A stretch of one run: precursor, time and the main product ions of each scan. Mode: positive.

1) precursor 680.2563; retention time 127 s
469.046 18
367.145 54
366.138 143
365.134 999
343.142 16
339.110 28
338.103 83
337.103 390
285.837 18
243.098 45

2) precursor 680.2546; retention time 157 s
446.996 15
444.119 17
367.143 59
366.138 213
365.213 16
365.134 999
365.086 27
339.110 20
338.106 130
337.102 440

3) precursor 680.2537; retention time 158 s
585.756 18
367.145 31
366.137 221
365.279 12
365.135 999
364.989 15
338.106 110
337.103 637
337.038 13
243.097 20

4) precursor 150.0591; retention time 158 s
136.101 90
135.099 284
134.092 139
110.069 49
106.034 58
105.028 999
77.035 92

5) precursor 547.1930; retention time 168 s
544.931 39
409.060 54
338.144 43
338.106 188
337.198 44
337.102 999
309.950 39
233.080 171
186.073 37
149.059 42

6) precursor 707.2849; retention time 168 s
587.697 61
562.787 67
556.721 57
408.049 53
401.065 80
389.032 53
366.139 245
365.132 999
337.098 117
129.051 65

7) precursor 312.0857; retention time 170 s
222.126 70
211.050 76
210.048 66
206.960 72
192.882 65
182.055 145
149.055 999
105.078 85
105.028 974
77.028 100

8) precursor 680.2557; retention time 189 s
456.064 11
367.135 56
366.138 169
365.135 999
338.107 87
337.102 492

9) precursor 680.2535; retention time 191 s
419.046 17
417.078 15
367.140 38
366.136 189
365.135 999
355.095 22
338.107 96
337.103 444
301.071 61
280.090 15

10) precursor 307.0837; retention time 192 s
282.076 115
238.083 999
210.089 209
210.052 513
204.042 101
182.056 259
123.075 155
122.065 82
120.041 154
108.040 88

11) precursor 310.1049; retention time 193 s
310.106 124
282.074 103
239.087 143
238.083 999
211.089 42
211.054 54
210.088 293
210.053 430
183.059 60
182.057 430

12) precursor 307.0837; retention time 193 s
307.083 34
282.076 152
241.105 59
238.084 999
223.058 44
210.089 262
210.051 381
182.057 472
124.084 56
108.038 70

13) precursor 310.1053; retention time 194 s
310.105 91
282.074 80
239.087 160
238.084 999
211.095 88
210.088 331
210.052 529
194.056 47
183.060 79
182.057 539

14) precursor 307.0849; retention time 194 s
282.077 160
238.084 999
222.052 48
220.912 51
210.088 299
210.051 312
182.058 260
180.075 49
124.082 58
96.064 42

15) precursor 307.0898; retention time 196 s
282.075 548
254.079 71
238.082 999
228.066 94
210.088 734
210.051 513
194.077 56
194.053 80
182.057 779
105.035 56

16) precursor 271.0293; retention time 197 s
215.016 87
156.007 718
116.023 71
110.058 69
109.043 111
108.040 999
105.059 68
105.034 74
93.044 102
92.045 195

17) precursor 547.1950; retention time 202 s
490.138 28
466.919 38
440.786 39
339.099 107
338.104 305
337.102 999
273.023 30
267.042 28
233.078 194
206.978 29

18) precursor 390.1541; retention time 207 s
271.129 47
270.074 159
252.064 278
229.103 44
226.082 120
225.076 120
215.085 154
214.084 999
199.089 47
186.040 49

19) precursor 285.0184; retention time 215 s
215.021 34
197.008 33
184.073 32
156.008 146
130.016 64
110.052 42
108.040 999
93.048 46
92.045 439
80.044 42

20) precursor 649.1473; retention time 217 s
366.134 14
365.134 105
338.105 115
337.103 999
149.056 20

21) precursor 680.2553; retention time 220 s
618.057 10
367.140 31
366.138 230
365.134 999
338.107 76
337.102 425

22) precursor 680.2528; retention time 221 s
368.149 15
367.140 50
366.137 195
365.305 12
365.134 999
339.097 12
338.149 12
338.109 122
337.103 440
213.107 11

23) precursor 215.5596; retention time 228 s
199.038 338
197.008 596
192.917 334
183.997 562
160.989 727
116.995 348
109.060 338
105.030 999
97.991 372
77.029 414

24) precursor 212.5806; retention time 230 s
208.059 71
201.039 107
197.005 87
190.958 130
181.996 78
149.057 122
106.036 96
105.029 999
97.986 143
77.031 99

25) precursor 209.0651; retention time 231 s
199.039 128
198.012 65
183.029 72
181.030 81
163.020 77
151.104 84
149.059 253
145.018 71
128.935 77
105.030 999

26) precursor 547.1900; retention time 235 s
513.787 34
504.065 42
409.058 34
365.138 49
338.105 317
337.161 38
337.103 999
268.140 36
233.076 192
167.005 33

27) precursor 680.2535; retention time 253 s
368.137 16
368.108 19
367.134 38
366.136 203
365.133 999
339.102 14
338.103 74
337.102 570

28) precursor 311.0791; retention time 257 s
230.077 99
173.055 209
157.043 101
156.074 999
156.008 200
154.058 358
141.051 262
127.048 94
108.041 808
92.044 289

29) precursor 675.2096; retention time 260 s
606.860 14
366.138 99
365.133 999
337.104 265
334.070 30
333.060 170
282.165 14
243.097 15
163.070 103
149.057 47

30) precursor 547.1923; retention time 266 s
415.082 34
339.110 104
338.108 268
337.101 999
310.994 46
307.155 35
250.004 39
234.080 34
233.076 160
196.945 45

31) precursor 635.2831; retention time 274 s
429.048 78
365.143 192
365.017 73
338.103 97
337.103 999
325.201 115
323.143 72
321.163 237
267.047 74
149.053 81

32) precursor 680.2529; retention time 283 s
643.866 10
367.139 34
366.137 241
365.134 999
339.106 17
338.105 98
337.103 546
243.096 22

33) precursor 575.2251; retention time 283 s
478.852 95
372.987 89
366.141 82
365.134 999
339.035 74
338.105 234
337.104 765
261.113 261
253.075 73
233.078 121

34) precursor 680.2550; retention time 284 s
367.138 26
366.138 210
366.095 11
365.134 999
339.110 17
338.106 85
337.102 514
243.103 17
164.915 14

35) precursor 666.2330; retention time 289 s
410.061 88
372.904 88
365.137 161
353.108 192
353.084 108
352.111 999
338.110 110
337.102 372
233.078 223
93.065 89

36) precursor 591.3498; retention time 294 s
337.100 30
279.191 214
278.188 999
234.134 37
233.129 243
218.104 25
205.100 27
179.081 27
117.064 29
91.051 22

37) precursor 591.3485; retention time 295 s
280.192 18
279.190 205
278.187 999
234.135 32
233.130 174
191.083 18
155.080 27
117.065 43
105.066 18

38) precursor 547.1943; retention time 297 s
519.043 48
338.112 146
337.101 999
314.874 51
278.191 131
233.127 70
233.076 61
179.083 54
164.921 39
150.058 39

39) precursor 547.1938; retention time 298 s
517.100 52
365.132 63
338.106 152
337.246 52
337.102 999
279.195 67
278.186 224
233.071 174
232.925 51
181.082 45

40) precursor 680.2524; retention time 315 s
367.145 36
366.136 259
365.134 999
339.109 18
338.104 81
337.102 522

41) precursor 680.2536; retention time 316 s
367.141 35
366.137 219
365.134 999
339.115 22
338.104 94
337.102 379
243.092 11

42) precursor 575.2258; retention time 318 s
456.368 82
393.061 84
366.140 240
365.133 999
338.108 174
337.101 966
265.157 117
263.153 90
261.106 409
191.103 79

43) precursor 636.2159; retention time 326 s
365.139 71
338.129 24
338.100 36
337.105 134
324.110 48
323.107 205
322.161 26
322.103 999
300.825 25
299.103 25

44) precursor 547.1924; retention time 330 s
399.112 35
390.791 33
339.103 44
338.102 144
337.157 39
337.102 999
322.110 46
234.073 35
233.072 129
231.064 33

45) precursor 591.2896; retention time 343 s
494.812 44
365.140 45
362.137 42
345.191 37
339.113 72
337.104 575
278.864 65
278.179 217
277.176 999
235.131 56

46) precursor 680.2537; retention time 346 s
367.137 27
366.137 203
366.095 12
365.206 18
365.134 999
365.084 11
339.105 16
338.106 109
337.102 504
243.095 15

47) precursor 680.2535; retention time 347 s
367.139 28
366.137 212
365.135 999
338.108 75
337.102 459

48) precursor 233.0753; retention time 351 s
213.107 70
212.103 710
212.067 63
196.108 63
184.110 999
154.936 92
152.021 146
129.063 82
106.031 74
97.990 67

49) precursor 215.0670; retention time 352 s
213.105 249
212.104 999
196.105 65
185.111 145
184.107 961
184.080 53
168.076 103
145.069 54
136.916 55
84.992 52

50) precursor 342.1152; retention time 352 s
342.115 366
334.094 252
333.110 198
328.098 442
319.094 210
314.084 315
305.078 137
286.104 213
269.097 149
268.095 999

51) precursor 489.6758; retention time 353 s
489.675 373
344.112 18
343.117 94
342.115 999
334.111 47
333.238 19
333.109 474
328.099 123
319.095 45
314.083 22

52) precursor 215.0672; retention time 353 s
213.105 178
212.104 782
197.006 62
196.107 70
195.057 55
185.108 92
184.109 999
179.003 63
152.020 42
128.059 55

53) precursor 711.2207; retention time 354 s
711.217 51
434.110 14
418.103 48
417.103 277
416.098 999
399.307 14
399.092 130
398.088 458
388.069 17
336.115 48

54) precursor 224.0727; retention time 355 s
215.018 127
214.052 94
213.112 119
212.103 581
185.110 92
184.109 999
175.959 95
152.025 105
129.058 90
115.997 220

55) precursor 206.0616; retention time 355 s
202.005 226
197.035 163
197.006 159
185.157 175
185.109 314
184.108 999
182.100 161
179.078 161
149.054 177
118.029 184

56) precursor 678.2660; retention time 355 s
366.138 33
365.134 143
338.120 33
337.119 216
336.118 999

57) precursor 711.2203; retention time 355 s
711.222 46
417.105 206
416.099 999
416.056 42
399.094 71
398.089 514
365.136 64
346.098 70
337.102 59
336.122 66

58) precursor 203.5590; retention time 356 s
184.103 999
182.097 537
174.993 619
167.069 578
157.093 619
148.073 727
139.018 741
129.088 517
105.030 659
84.959 503

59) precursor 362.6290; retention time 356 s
342.114 776
334.099 191
333.109 457
328.100 260
319.090 245
314.082 174
286.107 356
268.091 567
163.071 999
105.029 917

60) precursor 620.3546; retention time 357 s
363.051 52
338.105 61
337.121 124
336.120 999
313.958 49
308.157 46
307.223 276
307.183 54
277.109 64
249.212 46

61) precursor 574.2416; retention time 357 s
540.949 41
367.147 48
366.145 57
365.136 334
339.110 45
338.110 125
337.106 418
336.120 999
261.114 154
98.975 38

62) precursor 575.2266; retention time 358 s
458.020 58
415.133 59
365.137 317
338.105 109
337.114 374
336.121 999
275.016 52
263.124 78
261.111 155
233.108 54

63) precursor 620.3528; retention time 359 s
441.509 82
420.769 72
412.921 75
365.134 186
338.127 87
337.124 214
336.118 999
307.227 76
270.973 77
198.032 111

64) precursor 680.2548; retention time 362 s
367.138 28
366.138 181
365.133 999
339.108 11
338.107 104
337.161 14
337.102 380
336.118 291
243.096 14

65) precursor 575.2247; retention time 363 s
457.051 107
413.938 96
366.137 160
365.132 999
338.106 246
337.101 981
336.120 270
261.140 114
261.107 293
233.083 148

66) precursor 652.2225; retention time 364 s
339.109 20
338.106 202
337.103 999
336.118 165
335.220 10

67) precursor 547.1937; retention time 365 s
463.870 43
452.061 32
365.130 35
338.106 177
337.103 999
323.249 31
297.934 35
289.017 35
233.076 153
231.092 43

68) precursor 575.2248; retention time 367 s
459.132 100
454.752 100
377.075 100
367.145 130
366.138 192
365.131 999
338.103 129
337.101 774
262.110 156
261.108 225

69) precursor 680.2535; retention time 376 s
576.949 11
367.208 15
367.140 50
366.136 178
365.134 999
339.105 30
338.106 97
337.102 530
273.169 13
243.099 21

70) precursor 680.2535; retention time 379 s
367.135 16
366.138 220
365.133 999
338.108 94
337.102 495
243.093 21

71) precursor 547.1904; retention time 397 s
468.955 27
407.036 35
399.086 35
375.808 33
340.121 35
338.104 199
337.101 999
250.881 26
235.141 36
233.075 135

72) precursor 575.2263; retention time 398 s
490.351 104
366.141 347
365.138 764
338.102 158
337.102 999
276.830 94
263.155 89
261.107 382
233.074 86
144.931 88

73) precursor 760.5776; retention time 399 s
635.995 69
533.975 68
515.802 75
445.235 80
442.201 74
375.100 77
365.135 131
337.108 130
239.228 68
184.072 999

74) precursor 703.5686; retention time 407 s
577.131 70
574.843 70
449.019 80
448.997 65
365.135 999
339.285 263
337.271 68
337.105 69
184.164 68
184.069 509

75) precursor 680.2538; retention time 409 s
367.141 33
366.140 156
365.135 999
339.109 29
338.105 89
337.102 456

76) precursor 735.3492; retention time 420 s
647.983 18
423.233 70
422.231 238
421.381 21
421.230 999
337.101 40
322.145 24
321.147 56
221.052 22
184.071 229

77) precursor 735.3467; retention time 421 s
469.058 36
423.240 88
422.235 246
421.233 999
365.133 50
337.107 114
321.140 92
185.075 46
184.069 483
146.975 37

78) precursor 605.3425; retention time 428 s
366.138 31
365.132 47
360.172 18
341.010 14
339.124 15
338.105 172
337.102 999
316.991 13
292.230 38
291.231 102

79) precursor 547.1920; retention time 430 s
391.046 32
338.106 153
337.171 30
337.104 999
308.887 36
264.835 33
262.896 32
235.119 32
233.075 214
205.046 28

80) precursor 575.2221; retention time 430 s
543.385 56
376.857 72
366.135 267
365.133 581
338.106 132
337.101 999
261.105 376
259.086 53
243.091 58
233.075 100

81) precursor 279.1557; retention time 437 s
217.098 78
203.077 65
191.083 205
178.078 68
167.026 81
150.023 70
149.020 999
130.071 95
121.023 148
117.065 65

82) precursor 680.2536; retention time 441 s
367.138 19
366.137 234
365.135 999
338.105 79
337.103 501
243.099 11

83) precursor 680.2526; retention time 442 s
368.141 13
367.141 21
366.138 236
365.133 999
338.106 109
337.102 445

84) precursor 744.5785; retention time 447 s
744.585 74
605.549 65
604.530 65
603.534 100
594.598 71
407.053 86
337.102 167
294.865 68
184.071 999
164.012 63

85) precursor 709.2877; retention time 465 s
367.140 20
366.137 303
365.135 999
359.252 21
353.886 22
234.961 20
186.071 31
185.078 20
184.071 195
158.964 24

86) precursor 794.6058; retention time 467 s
758.148 70
625.481 87
452.285 79
449.032 92
404.986 77
337.100 98
292.264 88
212.102 76
184.070 999
176.994 70

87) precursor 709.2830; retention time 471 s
508.186 23
371.884 22
366.144 201
365.186 23
365.135 999
352.907 22
337.099 27
185.069 34
184.071 234
125.026 30

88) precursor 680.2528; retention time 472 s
367.139 48
366.137 207
365.133 999
338.104 125
337.103 444
264.262 15

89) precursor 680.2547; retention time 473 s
367.139 40
366.138 178
365.134 999
338.105 106
337.103 475

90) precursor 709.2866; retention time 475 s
423.303 23
366.138 234
365.133 999
337.101 58
243.101 29
235.891 23
185.076 33
184.110 22
184.071 246
124.993 24

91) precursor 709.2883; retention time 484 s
369.135 23
367.142 35
366.139 213
365.134 999
338.107 22
337.101 25
186.072 39
185.075 64
184.071 242
164.915 25

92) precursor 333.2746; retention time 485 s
295.188 16
249.147 16
150.058 47
149.056 999
116.001 22
107.065 19
106.033 122
105.102 17
105.029 822
77.040 23

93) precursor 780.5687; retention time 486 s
725.539 103
597.492 95
583.421 102
494.354 120
387.283 134
382.154 95
361.268 118
337.264 103
184.069 999
146.981 152

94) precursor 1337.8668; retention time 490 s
1111.544 71
939.123 86
827.804 79
725.532 123
690.241 110
528.219 79
366.136 999
365.139 164
337.103 231
138.050 71

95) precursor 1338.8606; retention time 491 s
1048.586 74
1024.838 74
954.711 112
907.609 75
792.135 74
674.864 80
630.609 143
366.137 999
337.099 169
204.075 74

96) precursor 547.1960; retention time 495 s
338.103 191
337.170 38
337.102 999
306.852 44
304.915 45
233.140 36
233.077 126
214.974 45
164.912 41
86.090 36

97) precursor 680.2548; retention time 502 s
367.140 35
366.137 229
365.134 999
339.107 12
338.105 91
337.102 447
243.095 12

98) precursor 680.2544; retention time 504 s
367.144 16
366.139 226
365.227 13
365.134 999
339.103 11
338.106 89
337.103 510

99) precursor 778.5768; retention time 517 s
734.509 132
733.521 91
723.494 103
599.493 82
597.481 165
387.283 87
361.271 132
184.070 999
175.139 91
146.975 70

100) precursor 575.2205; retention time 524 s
367.140 112
366.133 176
365.133 999
338.100 82
337.103 552
262.107 40
261.109 281
233.072 52
230.087 38
191.014 38

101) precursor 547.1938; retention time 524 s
426.216 57
338.110 344
337.103 999
303.770 42
284.259 51
249.140 40
242.847 47
233.075 225
183.992 49
164.915 41

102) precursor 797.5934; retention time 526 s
795.601 113
794.615 186
734.459 64
655.572 268
588.540 89
375.029 77
365.132 62
185.075 125
184.070 999
165.159 72

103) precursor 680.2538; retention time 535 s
367.143 34
366.137 246
365.134 999
338.106 101
337.102 479
243.095 12

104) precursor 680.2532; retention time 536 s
367.138 35
366.136 268
365.133 999
338.107 95
337.103 471
243.097 12

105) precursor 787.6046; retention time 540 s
787.593 68
784.576 44
604.533 107
603.537 114
601.510 41
265.246 37
207.995 30
185.075 92
184.071 999
146.980 80

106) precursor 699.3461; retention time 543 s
364.263 144
339.288 593
338.109 334
337.102 999
266.280 63
265.251 60
247.233 59
239.137 57
184.070 755
163.071 100

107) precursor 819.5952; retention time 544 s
698.480 95
679.485 100
521.508 88
467.299 116
404.756 102
185.071 138
184.070 999
164.918 105
154.118 92
146.991 129

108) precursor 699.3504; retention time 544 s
365.131 26
364.261 79
339.287 203
339.114 25
338.105 234
337.101 999
266.275 45
185.074 27
184.071 261
163.071 71

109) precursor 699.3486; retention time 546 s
497.969 22
385.240 45
364.270 27
339.287 232
338.283 27
338.111 175
337.101 999
279.263 46
184.071 191
163.081 25

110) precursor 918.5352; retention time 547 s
915.790 209
797.475 209
783.561 409
782.579 999
756.543 368
723.480 333
497.210 227
337.102 303
264.055 235
164.967 255

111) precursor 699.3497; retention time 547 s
364.261 24
340.295 21
339.287 73
339.110 21
338.103 128
337.266 21
337.102 999
266.278 22
184.070 134
163.071 19

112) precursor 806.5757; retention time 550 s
749.502 51
747.500 76
746.462 49
626.499 105
625.511 66
623.487 66
365.137 53
185.074 56
184.070 999
146.976 78

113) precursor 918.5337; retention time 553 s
916.465 204
853.602 199
783.601 212
782.571 999
746.497 222
723.501 351
694.662 217
601.502 292
302.201 209
164.988 274

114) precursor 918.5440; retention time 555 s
916.752 548
873.621 384
783.856 295
782.558 999
780.525 344
750.546 326
723.508 323
424.031 308
301.210 311
184.070 518

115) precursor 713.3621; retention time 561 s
399.249 83
365.130 101
339.115 131
338.107 342
337.260 84
337.099 999
306.847 89
243.224 84
184.071 81
91.049 82

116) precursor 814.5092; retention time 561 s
810.601 149
757.535 197
756.547 270
630.557 104
629.551 202
286.258 112
186.075 120
185.073 140
184.070 999
146.974 100

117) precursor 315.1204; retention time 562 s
232.132 34
200.096 49
157.084 45
150.061 106
149.054 964
148.084 41
106.032 125
105.057 34
105.028 999

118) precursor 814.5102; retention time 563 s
812.604 73
812.516 73
757.564 114
757.530 74
756.561 145
629.546 81
628.541 78
338.098 58
185.069 130
184.069 999

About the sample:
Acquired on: maXis
Study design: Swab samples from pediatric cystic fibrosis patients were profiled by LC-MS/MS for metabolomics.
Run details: method: maXis LC-MS/MS; run type: pooled QC
Study: Pediatric CF samples
Keywords: Cystic fibrosis, pediatric
